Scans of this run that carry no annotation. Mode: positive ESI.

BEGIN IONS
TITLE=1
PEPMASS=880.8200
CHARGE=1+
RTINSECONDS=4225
551.566 64
552.567 191
553.567 169
577.595 216
578.608 720
579.588 917
580.588 557
581.580 566
605.650 221
606.616 804
607.578 999
608.290 38
863.840 195
END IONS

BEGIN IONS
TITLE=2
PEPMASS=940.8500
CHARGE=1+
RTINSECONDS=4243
351.273 34
591.671 74
592.656 90
593.593 135
606.801 37
613.666 94
619.624 34
627.626 41
628.599 52
641.684 92
655.665 112
656.636 131
658.710 64
659.664 182
684.604 73
814.870 35
922.944 350
923.876 999
END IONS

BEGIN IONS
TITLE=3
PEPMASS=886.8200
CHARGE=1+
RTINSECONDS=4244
282.954 118
537.532 452
600.605 87
601.563 253
602.557 90
603.546 107
604.560 59
605.620 50
613.563 266
627.611 112
628.625 39
629.642 118
869.231 39
869.861 999
886.831 378
END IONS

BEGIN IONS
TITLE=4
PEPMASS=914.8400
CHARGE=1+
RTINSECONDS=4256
283.058 142
289.303 83
565.606 162
566.736 117
587.679 241
601.660 111
608.695 99
613.673 109
615.529 200
629.719 266
630.777 507
631.694 260
632.713 232
633.671 81
654.618 156
659.677 230
896.964 376
897.957 999
END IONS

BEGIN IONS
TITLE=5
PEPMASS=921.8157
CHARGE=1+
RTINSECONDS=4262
313.200 131
369.212 45
591.574 999
593.597 30
607.629 39
611.580 57
619.621 43
620.615 62
621.549 49
639.587 412
651.551 251
653.594 152
667.665 33
903.798 115
904.868 55
921.823 321
END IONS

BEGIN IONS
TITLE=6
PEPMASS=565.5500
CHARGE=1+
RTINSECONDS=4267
123.049 148
141.097 224
155.176 282
169.103 382
183.159 166
225.184 336
239.193 241
253.212 331
263.238 149
281.247 710
282.302 157
290.311 272
291.291 362
297.234 291
307.253 231
308.275 473
309.279 999
325.258 266
END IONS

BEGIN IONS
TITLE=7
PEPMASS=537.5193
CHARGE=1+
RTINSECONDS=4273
99.084 62
113.149 76
123.078 48
127.028 116
141.079 164
155.126 257
169.132 147
183.164 117
225.210 451
239.130 140
257.299 49
263.236 263
281.236 999
282.086 47
297.260 291
309.365 67
504.108 69
520.029 338
END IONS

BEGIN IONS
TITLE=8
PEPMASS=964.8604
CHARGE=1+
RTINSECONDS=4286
598.630 60
600.579 72
619.658 999
625.654 142
626.639 150
653.724 57
654.624 124
659.586 49
679.650 118
680.777 60
681.656 248
682.688 596
684.887 63
691.778 77
707.813 52
708.732 67
710.779 53
947.890 751
END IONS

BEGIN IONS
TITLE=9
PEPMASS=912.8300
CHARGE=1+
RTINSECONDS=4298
184.072 386
248.845 72
283.017 999
284.020 100
285.024 72
326.046 71
501.887 74
602.527 101
605.544 148
606.549 197
627.524 120
628.532 389
630.544 267
634.576 146
656.562 297
684.636 80
737.148 81
740.498 75
END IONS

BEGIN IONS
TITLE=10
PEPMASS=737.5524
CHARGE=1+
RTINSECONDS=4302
184.078 380
185.053 168
263.281 999
339.305 115
377.266 118
475.394 283
519.485 127
553.606 117
591.615 302
601.669 189
613.586 429
663.520 219
664.673 144
669.511 197
677.355 345
719.674 419
720.528 164
731.788 232
END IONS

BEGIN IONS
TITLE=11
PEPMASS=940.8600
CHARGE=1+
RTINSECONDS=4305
591.760 190
593.639 98
594.705 134
595.754 193
602.610 37
617.611 31
626.715 41
641.741 101
653.586 91
655.671 84
656.648 55
657.666 58
658.681 63
684.673 38
712.594 30
906.067 36
922.743 82
923.978 999
END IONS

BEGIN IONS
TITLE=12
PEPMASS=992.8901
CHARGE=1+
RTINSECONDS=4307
600.829 33
639.577 32
645.708 221
693.771 113
856.627 34
861.734 35
975.978 999
END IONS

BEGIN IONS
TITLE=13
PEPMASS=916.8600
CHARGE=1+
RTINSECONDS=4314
341.351 30
421.487 21
565.561 26
603.583 121
604.485 39
608.738 22
615.503 30
617.656 320
629.720 41
631.622 35
632.582 22
633.707 53
659.874 25
660.623 29
671.774 23
898.740 43
899.937 168
916.854 999
END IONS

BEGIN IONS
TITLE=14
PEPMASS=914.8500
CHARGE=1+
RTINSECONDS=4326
283.078 285
565.595 154
585.695 144
586.585 121
587.757 156
604.565 111
615.495 185
627.680 138
628.545 136
629.663 485
630.715 482
631.623 126
632.694 524
633.717 215
654.612 572
658.714 119
896.977 582
898.014 999
END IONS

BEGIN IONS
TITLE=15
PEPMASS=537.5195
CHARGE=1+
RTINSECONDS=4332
99.099 103
113.075 104
127.104 107
141.075 161
155.181 182
169.175 142
183.202 90
225.183 346
239.160 154
263.248 272
281.208 999
297.258 264
309.375 76
504.122 100
519.542 72
520.202 429
521.091 92
537.526 435
END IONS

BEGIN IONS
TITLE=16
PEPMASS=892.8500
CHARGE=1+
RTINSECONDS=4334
563.738 111
564.652 113
565.614 243
577.660 233
579.540 322
591.572 898
592.593 566
593.599 999
605.581 550
607.602 88
618.638 180
619.679 539
633.671 121
756.735 98
760.679 173
761.649 498
874.838 169
875.958 813
END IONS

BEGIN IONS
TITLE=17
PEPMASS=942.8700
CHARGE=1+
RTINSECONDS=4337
543.553 41
593.575 120
595.609 115
613.636 45
617.846 40
641.677 40
654.815 36
659.690 120
660.809 63
661.617 55
669.688 36
686.558 45
687.614 88
728.684 36
857.772 40
924.867 172
925.955 588
942.860 999
END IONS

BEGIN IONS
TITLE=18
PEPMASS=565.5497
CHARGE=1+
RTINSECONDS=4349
113.136 76
123.151 62
137.104 109
141.098 291
155.112 208
169.082 349
183.130 365
197.222 182
211.227 169
239.281 277
267.319 48
281.257 330
291.297 497
297.277 375
309.227 999
325.323 105
547.533 62
557.194 61
END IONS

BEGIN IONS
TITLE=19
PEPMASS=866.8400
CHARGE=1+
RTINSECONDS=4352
551.540 116
565.563 999
579.583 940
593.619 629
607.652 38
END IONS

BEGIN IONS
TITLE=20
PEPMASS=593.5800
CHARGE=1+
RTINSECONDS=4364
127.153 89
183.208 177
197.240 112
253.306 194
254.223 130
291.346 114
308.238 133
309.263 423
310.226 159
311.347 131
319.378 87
325.395 108
327.367 78
337.378 196
575.547 132
576.485 82
585.044 426
593.580 999
END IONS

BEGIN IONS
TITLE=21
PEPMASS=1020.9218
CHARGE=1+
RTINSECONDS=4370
651.664 47
673.826 462
721.793 197
935.776 40
986.041 67
1003.911 999
1004.519 49
1005.146 45
END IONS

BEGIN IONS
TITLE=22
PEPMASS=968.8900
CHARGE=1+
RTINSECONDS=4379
619.850 105
621.707 239
622.732 248
623.741 219
639.603 64
641.555 60
647.707 240
669.701 86
683.724 66
695.935 79
697.731 71
712.730 51
713.800 54
776.624 100
883.939 183
910.734 49
950.965 449
951.985 999
END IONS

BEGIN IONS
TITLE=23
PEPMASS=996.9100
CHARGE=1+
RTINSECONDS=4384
297.746 54
442.544 51
627.803 50
628.614 103
647.703 171
648.824 140
649.822 204
668.826 47
669.714 74
693.771 37
697.890 58
711.826 91
712.734 70
715.909 49
763.925 39
911.619 81
979.004 139
979.963 999
END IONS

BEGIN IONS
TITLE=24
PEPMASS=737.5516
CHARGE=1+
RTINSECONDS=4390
184.021 134
263.288 999
313.291 105
371.429 73
475.395 175
591.742 319
601.665 86
613.602 140
645.581 68
648.298 67
663.492 162
664.684 108
681.561 79
700.541 90
702.450 201
719.646 202
720.745 179
737.548 692
END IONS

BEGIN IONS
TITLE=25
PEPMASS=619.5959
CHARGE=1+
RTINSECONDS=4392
135.027 61
137.159 54
149.116 56
165.183 48
205.138 58
219.245 58
233.219 74
247.285 56
261.294 54
265.301 48
281.326 47
297.270 60
335.360 56
345.337 448
363.350 999
373.347 198
391.382 359
601.617 52
END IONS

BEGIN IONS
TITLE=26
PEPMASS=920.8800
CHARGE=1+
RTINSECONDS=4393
311.319 445
575.593 330
591.689 376
605.697 605
606.775 300
619.736 905
621.737 956
635.922 301
636.827 356
638.687 267
647.724 726
649.876 290
661.599 826
664.642 824
835.653 425
884.818 258
902.762 614
903.861 999
END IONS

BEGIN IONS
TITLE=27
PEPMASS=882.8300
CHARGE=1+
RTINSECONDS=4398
552.563 51
553.609 51
579.549 290
580.582 953
581.573 999
607.578 72
608.614 274
609.612 349
882.825 41
END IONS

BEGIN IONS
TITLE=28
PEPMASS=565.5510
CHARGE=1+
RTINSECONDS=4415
113.145 117
127.138 155
141.108 170
155.093 262
169.093 336
183.114 211
197.227 192
211.121 68
225.157 97
239.200 174
253.223 577
263.237 53
281.238 256
291.272 327
297.239 324
309.269 999
325.349 54
547.519 52
END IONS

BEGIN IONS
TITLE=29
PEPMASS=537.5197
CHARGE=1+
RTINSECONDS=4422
123.103 54
127.095 98
141.176 141
155.203 252
169.184 183
179.175 78
225.228 410
239.255 164
263.299 260
281.222 999
282.142 163
297.346 196
504.165 271
505.183 159
519.469 332
520.245 852
521.213 258
528.744 82
END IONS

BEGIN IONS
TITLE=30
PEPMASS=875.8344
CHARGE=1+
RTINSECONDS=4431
551.499 91
563.680 95
565.693 60
575.646 38
576.626 62
591.620 136
593.645 152
602.702 42
603.628 36
604.585 30
619.655 999
647.734 132
858.829 39
END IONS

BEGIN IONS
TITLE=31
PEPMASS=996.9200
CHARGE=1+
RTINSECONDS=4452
604.124 61
647.813 57
650.015 184
650.855 411
660.932 58
712.753 61
715.054 80
723.940 144
741.685 84
824.945 107
865.628 117
875.457 167
912.285 57
937.738 62
938.947 59
961.867 59
978.773 140
980.094 999
END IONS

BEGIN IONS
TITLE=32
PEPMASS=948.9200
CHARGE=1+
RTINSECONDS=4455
302.994 321
565.564 369
577.669 353
579.515 284
603.720 253
629.694 222
647.768 875
649.762 433
661.837 202
663.769 233
665.004 314
675.674 999
677.636 224
688.579 249
689.663 357
793.783 261
931.103 253
931.949 872
END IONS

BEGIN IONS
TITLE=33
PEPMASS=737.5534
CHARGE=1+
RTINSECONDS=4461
263.304 999
283.312 172
295.296 159
301.200 147
369.244 135
397.442 185
455.168 208
456.867 118
475.269 317
591.734 392
601.544 268
608.388 143
613.694 182
663.579 465
677.430 133
681.567 144
719.549 674
720.475 310
END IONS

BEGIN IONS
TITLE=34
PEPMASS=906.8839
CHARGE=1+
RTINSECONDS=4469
287.122 47
551.588 66
577.654 251
578.511 31
579.661 197
603.733 53
604.620 61
605.684 999
606.712 204
607.669 484
625.765 52
632.707 30
633.738 381
646.670 34
647.678 166
649.935 40
847.713 62
889.840 153
END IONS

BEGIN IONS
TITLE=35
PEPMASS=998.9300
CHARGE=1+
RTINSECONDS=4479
591.676 98
631.847 121
647.812 147
650.732 102
652.014 104
658.642 92
675.862 78
697.631 129
699.584 128
725.922 198
793.527 101
796.629 78
868.416 84
913.858 127
964.015 123
980.550 325
981.356 215
982.053 999
END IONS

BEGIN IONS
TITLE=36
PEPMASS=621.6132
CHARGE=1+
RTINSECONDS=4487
127.108 130
141.147 259
155.124 446
169.167 340
183.179 428
211.240 450
225.170 247
253.257 227
263.215 126
267.213 208
291.289 129
297.286 445
309.255 472
337.393 92
347.400 640
365.346 999
393.447 98
603.567 273
END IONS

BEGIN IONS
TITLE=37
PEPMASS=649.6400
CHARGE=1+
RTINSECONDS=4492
183.135 59
197.228 66
239.235 82
297.305 74
337.391 58
346.405 59
347.330 63
363.403 67
364.358 85
365.428 70
366.397 66
373.355 228
374.383 462
375.402 234
391.418 454
392.397 999
393.422 410
631.708 227
END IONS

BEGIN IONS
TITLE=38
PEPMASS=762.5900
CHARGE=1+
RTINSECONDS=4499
184.028 999
185.056 214
186.078 72
378.248 54
577.579 147
621.503 42
744.833 30
END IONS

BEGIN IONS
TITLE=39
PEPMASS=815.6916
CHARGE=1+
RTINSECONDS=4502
184.006 999
505.334 30
630.770 52
756.635 45
757.555 42
797.759 239
END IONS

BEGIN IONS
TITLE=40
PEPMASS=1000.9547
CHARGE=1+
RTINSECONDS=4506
603.681 205
604.808 86
617.499 74
633.674 66
650.628 103
658.742 65
671.656 81
673.444 88
676.773 65
701.755 173
716.930 84
874.605 54
937.548 58
941.046 131
982.449 127
983.937 352
991.929 106
1000.941 999
END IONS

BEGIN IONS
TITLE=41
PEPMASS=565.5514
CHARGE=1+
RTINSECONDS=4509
141.173 399
169.083 287
183.235 193
221.219 101
239.228 200
253.236 389
257.247 159
281.341 582
282.219 155
291.299 647
309.311 999
310.320 139
325.325 93
341.344 236
439.316 101
505.348 169
547.412 551
548.722 254
END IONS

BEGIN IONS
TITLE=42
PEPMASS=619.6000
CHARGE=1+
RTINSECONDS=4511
155.163 112
183.117 100
205.191 92
211.207 91
247.235 111
261.293 166
265.269 64
277.342 72
279.232 199
281.260 167
309.333 67
319.318 62
345.368 406
363.397 999
549.452 78
601.568 169
602.531 217
603.534 83
END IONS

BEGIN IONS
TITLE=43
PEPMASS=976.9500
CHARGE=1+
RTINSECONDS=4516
273.196 177
552.346 211
563.637 353
577.679 211
579.617 164
591.623 428
635.842 185
645.597 160
647.975 241
649.882 570
650.789 195
661.859 199
663.713 241
675.753 764
677.707 999
703.792 639
944.586 180
960.071 261
END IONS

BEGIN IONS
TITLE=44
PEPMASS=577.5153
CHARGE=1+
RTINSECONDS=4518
135.037 29
137.069 28
149.131 19
151.070 21
163.156 19
165.208 20
237.173 30
239.170 204
247.147 64
265.211 342
313.306 33
321.220 119
341.350 23
503.499 49
521.432 25
559.501 29
569.057 21
577.523 999
END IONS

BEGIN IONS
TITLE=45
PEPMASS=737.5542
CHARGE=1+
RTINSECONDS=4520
184.057 380
185.092 161
263.244 999
295.294 117
457.392 153
466.428 146
475.501 180
595.714 162
601.555 163
607.478 136
613.595 374
622.545 123
639.718 122
663.377 472
664.535 288
681.580 147
719.648 290
720.548 296
END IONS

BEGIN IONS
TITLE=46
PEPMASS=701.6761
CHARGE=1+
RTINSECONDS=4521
184.102 54
193.104 58
207.215 49
219.167 71
233.194 80
247.211 57
275.306 63
289.282 65
303.305 45
307.352 78
317.292 48
351.329 56
363.439 93
373.359 359
391.389 910
401.446 619
419.417 999
683.753 73
END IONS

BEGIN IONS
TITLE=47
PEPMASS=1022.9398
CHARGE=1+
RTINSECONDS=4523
550.909 175
595.667 114
599.532 164
627.846 121
653.418 161
654.787 250
666.916 105
677.752 999
689.507 106
695.793 155
712.756 127
737.721 209
738.703 231
739.646 152
740.812 153
766.865 162
963.888 190
1006.122 791
END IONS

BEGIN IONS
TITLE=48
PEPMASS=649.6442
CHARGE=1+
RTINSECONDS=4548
141.175 143
155.203 310
169.218 239
197.179 319
211.206 291
225.245 205
239.186 489
253.261 209
257.272 115
267.158 282
297.260 277
337.330 549
339.317 80
365.406 113
392.389 174
393.467 999
631.618 648
632.685 199
END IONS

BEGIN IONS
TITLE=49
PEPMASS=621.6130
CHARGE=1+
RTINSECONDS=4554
127.124 122
141.129 228
155.179 293
183.222 350
197.166 267
211.229 402
221.189 100
239.295 682
267.314 129
281.290 207
297.243 461
309.285 744
347.370 863
365.421 999
393.403 101
565.469 107
603.734 123
604.630 111
END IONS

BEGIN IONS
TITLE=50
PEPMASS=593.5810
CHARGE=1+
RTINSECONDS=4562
127.163 90
141.091 226
155.181 191
169.162 228
183.116 208
197.223 115
253.293 241
267.210 126
281.257 162
291.326 186
297.367 86
309.330 999
325.271 307
575.547 344
576.477 203
577.429 94
585.147 940
593.581 852
END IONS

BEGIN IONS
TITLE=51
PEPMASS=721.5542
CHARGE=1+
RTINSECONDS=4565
184.025 999
185.083 117
456.937 31
580.361 72
595.374 232
597.683 37
606.443 391
661.547 307
665.561 37
675.381 36
686.213 44
703.469 104
704.462 242
END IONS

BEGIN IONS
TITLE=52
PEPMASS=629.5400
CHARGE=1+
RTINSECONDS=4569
189.177 40
269.312 32
271.341 58
289.343 84
341.287 999
342.310 440
343.350 224
345.286 245
612.667 33
END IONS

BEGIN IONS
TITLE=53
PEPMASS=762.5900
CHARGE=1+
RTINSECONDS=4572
184.015 999
185.017 259
186.078 90
378.338 42
577.580 204
621.500 44
744.658 30
END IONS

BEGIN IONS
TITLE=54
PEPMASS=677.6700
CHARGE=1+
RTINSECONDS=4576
169.182 100
183.202 114
184.041 216
249.204 173
253.211 119
265.224 107
369.401 220
370.457 98
373.421 158
377.180 133
391.419 413
392.463 999
403.488 109
617.524 805
621.505 485
659.664 657
660.500 744
661.500 139
END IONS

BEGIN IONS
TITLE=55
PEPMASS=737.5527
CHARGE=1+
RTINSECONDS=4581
187.173 91
263.291 999
319.264 117
449.471 149
475.359 481
519.532 79
549.586 111
571.650 92
573.555 87
574.358 217
591.794 276
601.570 105
613.611 309
625.577 97
663.583 271
693.585 95
720.468 130
721.373 191
END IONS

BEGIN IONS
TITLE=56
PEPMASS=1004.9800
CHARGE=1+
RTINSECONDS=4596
319.118 182
588.750 182
605.708 534
617.826 211
619.226 196
647.801 362
674.592 238
676.875 296
692.668 342
703.788 999
705.678 272
706.933 171
717.835 290
786.682 183
794.880 207
869.769 246
987.018 668
988.007 536
END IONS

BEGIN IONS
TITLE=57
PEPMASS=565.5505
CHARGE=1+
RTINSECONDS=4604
151.142 124
155.093 155
169.110 194
183.216 128
225.208 122
239.224 167
253.305 250
281.232 682
291.340 299
297.321 259
309.280 999
325.327 92
341.412 124
354.251 122
505.045 90
547.588 444
548.373 389
557.073 204
END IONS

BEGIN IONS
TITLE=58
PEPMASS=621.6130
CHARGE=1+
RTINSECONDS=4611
127.074 345
141.071 240
155.170 445
169.184 542
197.216 241
211.228 307
225.232 527
239.273 485
253.284 262
267.279 194
281.309 999
309.280 370
319.301 487
325.303 524
347.410 285
365.388 283
565.443 288
603.597 503
END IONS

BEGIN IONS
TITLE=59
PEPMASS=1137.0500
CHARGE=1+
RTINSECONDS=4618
834.838 168
835.878 567
861.875 129
862.882 712
863.868 999
1076.866 34
1118.962 32
END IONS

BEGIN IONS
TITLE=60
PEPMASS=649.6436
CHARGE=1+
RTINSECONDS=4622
141.142 131
169.183 193
183.138 170
197.178 197
211.154 179
225.280 178
239.244 313
253.185 179
267.235 169
297.328 228
337.393 407
339.330 64
375.440 364
376.326 78
393.388 510
631.633 467
632.716 285
649.647 999
END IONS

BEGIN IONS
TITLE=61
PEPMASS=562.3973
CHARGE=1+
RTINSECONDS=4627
167.208 144
219.996 157
274.202 145
281.335 235
308.370 197
327.836 141
397.273 155
401.285 148
405.091 249
475.467 179
505.983 136
511.359 156
520.382 142
526.534 146
544.125 217
544.732 999
545.463 867
553.918 181
END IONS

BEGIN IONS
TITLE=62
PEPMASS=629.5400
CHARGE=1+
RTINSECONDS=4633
173.183 35
175.174 31
201.157 40
267.250 58
271.184 91
289.308 53
341.290 999
342.294 420
343.372 239
345.311 297
555.603 33
611.621 55
612.623 52
END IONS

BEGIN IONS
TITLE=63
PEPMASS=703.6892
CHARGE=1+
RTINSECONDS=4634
184.015 999
339.348 35
340.306 77
364.227 243
365.265 87
373.368 61
391.462 80
401.478 45
685.652 217
695.364 32
END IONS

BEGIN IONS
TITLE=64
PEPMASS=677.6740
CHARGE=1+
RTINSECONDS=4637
183.214 141
183.983 148
197.243 142
211.222 175
239.197 200
253.278 119
267.194 102
303.260 86
309.346 312
325.366 116
337.341 146
617.409 254
621.479 621
636.168 103
658.705 107
659.716 444
660.589 999
661.561 127
END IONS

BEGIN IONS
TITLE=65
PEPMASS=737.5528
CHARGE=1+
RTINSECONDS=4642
159.050 58
184.082 161
185.156 106
263.311 999
419.318 64
475.357 171
565.261 64
583.635 91
591.680 168
601.563 86
613.648 77
625.567 108
648.556 75
650.608 69
663.604 608
677.430 60
719.179 132
720.167 201
END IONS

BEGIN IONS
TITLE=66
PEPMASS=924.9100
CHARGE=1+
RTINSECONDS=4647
283.087 88
299.187 91
577.771 148
579.696 71
601.555 68
605.668 133
621.610 66
625.646 110
641.676 64
643.721 61
651.645 76
664.607 78
665.634 385
825.891 57
840.477 59
906.670 73
907.940 354
924.915 999
END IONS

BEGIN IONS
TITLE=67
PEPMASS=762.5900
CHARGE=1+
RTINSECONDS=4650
183.994 999
184.966 272
186.002 69
378.283 41
577.546 124
621.563 45
END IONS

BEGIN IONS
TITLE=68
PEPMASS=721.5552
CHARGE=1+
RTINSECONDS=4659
184.015 999
185.055 225
469.310 54
580.725 40
592.604 41
595.434 396
597.696 38
606.443 279
661.535 172
703.733 39
704.634 247
END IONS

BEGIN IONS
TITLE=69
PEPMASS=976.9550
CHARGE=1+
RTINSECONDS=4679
467.377 217
577.654 596
601.719 256
629.632 251
631.626 547
670.670 340
675.774 512
677.897 207
691.770 439
703.901 999
705.888 413
719.889 237
735.653 368
840.815 267
874.500 269
916.940 229
938.091 330
959.959 608
END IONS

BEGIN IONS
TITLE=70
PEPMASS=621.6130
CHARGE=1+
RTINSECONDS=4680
141.104 53
155.174 91
183.126 126
197.202 194
211.202 91
239.133 68
253.305 77
281.341 57
291.247 59
337.397 61
347.355 150
364.438 51
365.364 367
565.375 93
603.637 438
604.591 172
614.228 55
621.620 999
END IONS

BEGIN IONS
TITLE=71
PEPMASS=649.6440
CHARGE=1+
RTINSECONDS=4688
141.053 302
155.191 265
169.167 500
183.134 377
197.220 329
211.195 567
225.152 441
239.283 313
253.278 328
291.314 144
297.347 201
309.368 468
365.258 946
375.463 321
393.382 388
593.488 182
631.613 999
632.640 785
END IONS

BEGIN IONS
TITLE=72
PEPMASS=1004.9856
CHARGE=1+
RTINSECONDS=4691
309.331 264
483.799 293
579.513 157
591.814 285
593.755 436
616.009 209
639.859 194
669.752 193
703.789 862
705.785 234
706.704 387
731.730 140
783.616 257
832.774 382
859.665 188
919.723 752
946.947 155
987.220 999
END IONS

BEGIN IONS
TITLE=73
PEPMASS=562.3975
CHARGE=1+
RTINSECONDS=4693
147.015 225
233.234 214
290.343 211
415.410 202
439.269 230
464.464 208
477.132 194
502.416 552
507.128 252
515.949 238
520.278 328
525.685 210
526.579 280
527.581 178
535.036 298
544.656 999
545.471 641
555.049 325
END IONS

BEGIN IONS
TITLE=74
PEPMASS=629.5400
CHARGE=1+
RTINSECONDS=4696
163.167 37
201.154 34
271.220 84
289.363 48
327.365 30
341.312 999
342.305 400
343.341 203
345.245 231
611.722 36
612.617 53
END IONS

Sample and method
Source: Homo sapiens
Acquired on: LTQ Orbitrap Velos
Preparation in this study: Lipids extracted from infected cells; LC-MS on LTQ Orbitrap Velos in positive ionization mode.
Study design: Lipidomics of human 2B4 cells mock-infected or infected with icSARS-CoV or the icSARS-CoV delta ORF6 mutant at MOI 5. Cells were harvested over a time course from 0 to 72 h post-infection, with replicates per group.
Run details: treatment: icSARS-CoV delta ORF6 mutant infection; time: 60 h post-infection; dose: MOI 5; material: cells; method: lipidomics, positive ionization, LTQ Orbitrap Velos; strain: 2B4
Dataset: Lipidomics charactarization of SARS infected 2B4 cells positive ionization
